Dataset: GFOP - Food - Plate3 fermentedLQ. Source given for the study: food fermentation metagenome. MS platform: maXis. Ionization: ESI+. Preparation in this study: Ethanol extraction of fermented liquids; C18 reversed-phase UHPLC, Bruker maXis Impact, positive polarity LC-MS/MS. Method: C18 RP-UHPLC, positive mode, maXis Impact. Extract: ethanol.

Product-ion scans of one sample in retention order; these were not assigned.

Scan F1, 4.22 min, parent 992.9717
{"peaks": [[992.9744, 68], [990.5427, 6], [990.4585, 4], [984.9533, 4], [984.4772, 6], [983.9759, 5], [978.9818, 4], [943.9432, 6], [942.9324, 8], [894.4066, 8], [893.9204, 30], [893.4186, 62], [892.9183, 95], [892.4182, 100], [884.4073, 8], [883.9048, 13], [883.4014, 7], [843.8873, 4], [842.9044, 4], [354.1797, 6], [323.1434, 4], [252.1088, 5], [213.1223, 7], [202.1245, 4], [201.1233, 16], [173.1289, 23], [128.1031, 4], [110.0715, 5]]}

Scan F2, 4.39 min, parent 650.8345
{"peaks": [[648.3079, 2], [350.1512, 6], [339.1154, 6], [338.1099, 32], [337.1577, 3], [337.1056, 100], [337.0522, 4], [335.0655, 5], [334.0643, 11], [333.0630, 22], [331.0915, 2], [330.1681, 3], [313.1527, 2], [295.1420, 2], [279.1179, 5], [251.1217, 3], [227.1297, 2], [203.1195, 3], [197.1269, 3], [183.1482, 4], [169.1335, 6], [159.0934, 3], [145.0486, 2], [136.0780, 3], [129.1055, 2], [120.0826, 5], [86.0963, 3], [70.0677, 2]]}

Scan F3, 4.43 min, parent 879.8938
{"peaks": [[879.8904, 100], [866.8973, 10], [866.4034, 14], [865.8934, 12], [832.3608, 8], [831.8573, 14], [831.3560, 21], [830.8564, 34], [830.3597, 33], [817.8681, 6], [817.3680, 8], [816.8635, 10], [816.3614, 23], [768.3286, 6], [762.3278, 8], [761.8317, 7], [748.3354, 10], [342.1789, 9], [320.1607, 24], [237.1336, 10], [229.1015, 21], [213.1233, 6], [209.1390, 8], [201.1051, 24], [200.1399, 10], [153.1043, 6], [110.0728, 14], [70.0673, 5]]}

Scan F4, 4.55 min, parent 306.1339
{"peaks": [[291.0749, 2], [281.0922, 13], [264.0852, 10], [263.0826, 100], [235.0868, 6], [234.0803, 7], [221.0771, 2], [217.0719, 3], [207.0919, 9], [206.0846, 12], [205.0764, 8], [203.0598, 3], [203.0328, 6], [189.0560, 3], [161.0606, 7], [133.0661, 13], [105.0711, 8]]}

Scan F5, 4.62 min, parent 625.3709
{"peaks": [[623.0331, 26], [622.0291, 100], [558.0175, 4], [541.0091, 2], [540.0078, 11], [477.9900, 5], [475.9915, 3], [455.9887, 2], [415.9763, 2], [413.9773, 2], [393.9709, 2], [331.9576, 1], [228.1355, 1]]}

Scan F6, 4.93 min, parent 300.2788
{"peaks": [[235.1660, 6], [209.1494, 5], [182.0548, 12], [181.0506, 100], [166.0274, 7], [147.0445, 12], [140.1447, 7], [131.0577, 5], [130.0490, 19], [84.0461, 4]]}

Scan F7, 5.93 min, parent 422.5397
{"peaks": [[281.0953, 16], [245.9406, 15], [167.0234, 21], [152.9953, 18], [149.0134, 83], [131.0024, 100]]}

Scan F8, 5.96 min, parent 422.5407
{"peaks": [[301.1122, 38], [167.0238, 76], [149.0102, 71], [131.0027, 100], [98.9777, 26]]}

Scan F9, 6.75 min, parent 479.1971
{"peaks": [[479.1905, 17], [441.1809, 18], [424.1734, 22], [423.1702, 73], [423.1175, 7], [406.1631, 26], [405.1604, 100], [395.1796, 11], [388.1528, 13], [387.1487, 56], [377.1606, 7], [369.1378, 18], [361.1656, 10], [355.1043, 7], [354.0975, 15], [343.1078, 23], [337.0948, 11], [336.0865, 13], [328.1153, 10], [327.1107, 34], [325.0889, 7], [309.1009, 19], [295.0897, 7], [291.0942, 12], [277.0742, 7], [275.0436, 9], [259.0501, 12], [257.0342, 14]]}

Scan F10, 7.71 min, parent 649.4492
{"peaks": [[649.4505, 100], [338.1103, 7], [337.1053, 51], [336.9950, 1], [134.0920, 1]]}

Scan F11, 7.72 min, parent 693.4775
{"peaks": [[693.4763, 100], [337.1046, 5], [133.0888, 4]]}

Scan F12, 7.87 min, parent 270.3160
{"peaks": [[270.3152, 100], [215.0246, 7], [195.0220, 4], [167.0238, 7], [149.0130, 17], [131.0033, 11], [105.0357, 9]]}
